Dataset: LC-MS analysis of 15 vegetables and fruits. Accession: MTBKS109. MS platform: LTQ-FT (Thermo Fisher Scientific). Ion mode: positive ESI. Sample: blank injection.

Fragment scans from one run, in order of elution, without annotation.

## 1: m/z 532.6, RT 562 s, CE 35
big peaks (>30%): m/z 282.3
mid-size peaks (10-30%): m/z 283.3 487.0 515.1 532.8
small peaks (<10%): m/z 205.0 208.0 280.4 310.2 400.6 455.1 487.6 492.1 511.4

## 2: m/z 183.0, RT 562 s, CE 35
big peaks (>30%): m/z 141.8
small peaks (<10%): m/z 104.9

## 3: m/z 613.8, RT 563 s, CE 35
big peaks (>30%): m/z 306.4 307.4 558.0 595.5
mid-size peaks (10-30%): m/z 199.0 299.5 305.6 351.5 415.2 473.1 510.4 523.7 567.0 578.4 590.8 596.4
small peaks (<10%): m/z 263.0 309.5 333.4 408.6 541.8 573.1 576.3 583.9

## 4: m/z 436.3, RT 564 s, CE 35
big peaks (>30%): m/z 391.0
small peaks (<10%): m/z 148.9 418.0

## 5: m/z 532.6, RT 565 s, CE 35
big peaks (>30%): m/z 282.4 532.7
mid-size peaks (10-30%): m/z 281.6 502.4 515.4
small peaks (<10%): m/z 160.2 196.2 208.0 211.2 283.2 294.3 310.6 335.6 356.2 406.2 419.0 427.0 457.1 459.1 471.0 487.0 490.1 490.8 496.6 503.4 504.5 509.8 513.4 514.4 524.3

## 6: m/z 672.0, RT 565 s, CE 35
big peaks (>30%): m/z 324.1 349.3 367.3 371.2 390.9 396.7 411.2 512.8 607.6 652.8
mid-size peaks (10-30%): m/z 397.6 625.7

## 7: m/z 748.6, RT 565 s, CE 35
big peaks (>30%): m/z 572.1 703.5 704.3 726.2 729.0 748.6
mid-size peaks (10-30%): m/z 423.6

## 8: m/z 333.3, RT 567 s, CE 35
big peaks (>30%): m/z 193.0 256.9 291.8 315.1
mid-size peaks (10-30%): m/z 117.0 139.1 140.8 175.0 198.9 227.2 235.1 275.1 287.1 309.6
small peaks (<10%): m/z 97.1 99.0 100.9 111.0 116.4 124.9 133.0 135.1 138.2 168.9 177.1 180.8 204.9 217.2 246.8 252.3 273.2 288.0 289.1 289.9 301.8 304.2

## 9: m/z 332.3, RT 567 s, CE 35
big peaks (>30%): m/z 287.2 313.9
mid-size peaks (10-30%): m/z 191.2 234.1 290.6 323.0 324.9
small peaks (<10%): m/z 101.9 111.0 176.1 179.2 201.8 220.3 231.0 240.1 252.7 254.9 256.0 258.3 262.9 264.4 272.3 273.2 277.3 288.3 292.0 295.9 305.5 308.9 312.1 315.3 331.9

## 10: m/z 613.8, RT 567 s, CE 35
big peaks (>30%): m/z 305.5 306.3 307.2 335.2 455.3 473.3 568.6
mid-size peaks (10-30%): m/z 220.9 223.2 237.1 264.5 313.3 320.1 353.2 369.5 372.1 415.4 537.1 543.5 545.2 595.1 596.6 598.7
small peaks (<10%): m/z 297.3 325.3 397.3 613.5

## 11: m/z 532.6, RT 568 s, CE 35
big peaks (>30%): m/z 282.2 515.3
mid-size peaks (10-30%): m/z 225.4 283.4 378.7 491.1 497.7 514.6 532.8
small peaks (<10%): m/z 168.4 177.0 249.2 276.1 298.1 308.9 337.6 371.2 399.3 440.6 445.0 457.5 475.0 487.1 492.0 501.2

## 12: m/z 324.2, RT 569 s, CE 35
big peaks (>30%): m/z 269.1
mid-size peaks (10-30%): m/z 268.2
small peaks (<10%): m/z 307.0 308.4

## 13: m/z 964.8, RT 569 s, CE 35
big peaks (>30%): m/z 683.9 947.8

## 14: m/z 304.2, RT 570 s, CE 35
big peaks (>30%): m/z 263.0 263.8 280.7 286.0 286.9
mid-size peaks (10-30%): m/z 198.9 259.0 283.4 284.0 292.8 295.6
small peaks (<10%): m/z 130.9 135.0 145.9 162.8 164.1 169.1 170.0 175.9 186.0 192.4 218.4 227.2 227.9 241.0 241.7 245.0 247.9 260.0 261.1 268.3 276.3 277.1 281.7

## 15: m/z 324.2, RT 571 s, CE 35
big peaks (>30%): m/z 268.1 269.1
small peaks (<10%): m/z 213.1 307.2 308.6

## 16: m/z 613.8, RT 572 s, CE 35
big peaks (>30%): m/z 306.6 307.4 558.4 583.3
mid-size peaks (10-30%): m/z 279.2 305.6 308.5 309.6 333.4 349.5 353.2 396.7 415.1 509.8 542.1 595.3
small peaks (<10%): m/z 221.2 264.9 484.3 568.6 572.6 596.6

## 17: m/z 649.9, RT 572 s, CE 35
big peaks (>30%): m/z 231.7 383.7 631.5 632.3
mid-size peaks (10-30%): m/z 323.5 595.9 613.8 619.5

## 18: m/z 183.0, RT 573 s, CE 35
big peaks (>30%): m/z 141.8
small peaks (<10%): m/z 104.9 165.0

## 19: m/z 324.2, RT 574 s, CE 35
big peaks (>30%): m/z 268.2 269.2
small peaks (<10%): m/z 213.1 307.1

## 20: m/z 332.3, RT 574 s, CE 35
big peaks (>30%): m/z 313.8
mid-size peaks (10-30%): m/z 286.8 290.9
small peaks (<10%): m/z 109.0 110.3 126.9 137.9 141.1 174.0 190.9 205.0 220.3 221.2 227.2 235.3 237.9 243.1 246.2 252.7 253.7 255.3 256.0 262.2 268.1 277.1 283.8 287.4 300.1 301.9 303.6 305.0 309.9 312.5 314.6 317.9 332.0

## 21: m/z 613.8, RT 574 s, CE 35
big peaks (>30%): m/z 305.4 307.4
mid-size peaks (10-30%): m/z 306.4 309.3 353.4 385.2 414.9 472.9 567.4
small peaks (<10%): m/z 220.9 223.0 308.4 349.7 352.4 371.0 383.4 396.2 455.1 540.0 572.9 577.8 596.2

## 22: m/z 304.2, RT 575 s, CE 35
big peaks (>30%): m/z 262.8 286.6
mid-size peaks (10-30%): m/z 258.2 258.9 263.9 280.7 285.7 292.0 295.1
small peaks (<10%): m/z 99.5 112.8 115.7 125.9 138.1 155.1 165.7 171.8 174.9 195.1 199.0 200.4 216.9 218.1 218.8 226.0 230.0 231.9 241.8 244.4 246.0 260.0 270.9 276.0 281.7 304.2

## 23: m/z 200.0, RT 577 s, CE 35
big peaks (>30%): m/z 158.9
mid-size peaks (10-30%): m/z 182.1
small peaks (<10%): m/z 94.8 181.4

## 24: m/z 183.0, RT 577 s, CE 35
big peaks (>30%): m/z 141.9
small peaks (<10%): m/z 104.9 165.0

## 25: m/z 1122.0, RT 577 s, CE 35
big peaks (>30%): m/z 878.0 990.0 1122.0
mid-size peaks (10-30%): m/z 778.0 890.0 990.9
small peaks (<10%): m/z 543.2 554.1 555.3 566.1 643.3 646.1 658.2 746.2 758.1 766.1 767.1 779.0 790.1 878.7 891.1 970.3 991.5 1089.8 1101.9

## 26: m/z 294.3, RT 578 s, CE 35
big peaks (>30%): m/z 249.0
small peaks (<10%): m/z 173.1 252.9 253.8 275.9

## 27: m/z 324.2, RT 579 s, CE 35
big peaks (>30%): m/z 268.1
small peaks (<10%): m/z 212.0

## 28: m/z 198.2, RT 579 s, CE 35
big peaks (>30%): m/z 68.9 80.9 82.9 92.9 95.0 96.9 99.9 107.0 111.0 114.0 121.1
mid-size peaks (10-30%): m/z 66.9 70.9 71.8 78.8 85.9 104.9 109.0 125.0 127.9 135.1 156.1 180.0
small peaks (<10%): m/z 84.0 84.9 91.0 98.9 105.9 110.2 122.8 139.1 142.0 155.4 156.9 163.3 181.1

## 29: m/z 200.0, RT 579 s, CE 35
big peaks (>30%): m/z 158.8
small peaks (<10%): m/z 182.1

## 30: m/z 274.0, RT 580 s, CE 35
big peaks (>30%): m/z 94.9 121.1 147.0 149.0 163.0 164.2 189.1 191.0 215.1 217.1 233.0 255.2 256.1
mid-size peaks (10-30%): m/z 95.7 107.1 137.0 143.1 150.1 157.0 159.1 167.4 175.1 177.0 178.2 199.3 203.2 210.9 218.3 231.1 231.7 246.1 251.0
small peaks (<10%): m/z 162.0 193.1 213.2 230.3
